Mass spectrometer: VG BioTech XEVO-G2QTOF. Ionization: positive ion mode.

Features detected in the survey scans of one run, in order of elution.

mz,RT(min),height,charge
112.018,2.67,2.9e2,-
141.959,2.67,3.4e2,-
111.019,2.67,3.8e2,-
147.043,2.68,3.3e2,-
171.148,2.68,2.7e2,-
158.002,2.69,3.7e2,-
111.020,2.69,4.1e2,-
321.094,2.70,6.2e2,-
207.065,2.70,3.1e2,-
207.063,2.71,3.5e2,-
277.070,2.72,3.9e2,-
321.102,2.72,6.3e2,-
277.074,2.72,2.9e2,-
110.020,2.73,5.3e2,-
128.949,2.75,3.1e2,-
186.954,2.75,4.1e2,-
340.105,2.75,2.8e2,-
182.987,2.75,2.9e2,-
111.020,2.77,5.1e2,-
110.021,2.77,4.4e2,-
392.154,2.77,3.0e2,-
158.003,2.78,4.9e2,-
141.959,2.78,3.9e2,-
392.148,2.78,3.0e2,-
141.956,2.79,2.6e2,-
339.103,2.79,3.8e2,-
130.966,2.79,4.2e2,-
110.019,2.79,4.8e2,-
158.004,2.79,3.1e2,-
182.985,2.81,3.3e2,-
209.144,2.81,3.1e2,-
160.080,2.82,6.2e2,-
199.988,2.82,2.7e2,-
413.147,2.83,3.0e2,-
334.034,2.83,2.7e2,-
117.091,2.85,3.4e2,-
475.975,2.85,4.4e2,-
164.036,2.85,3.0e2,-
114.037,2.85,5.1e2,-
374.076,2.85,4.2e2,-
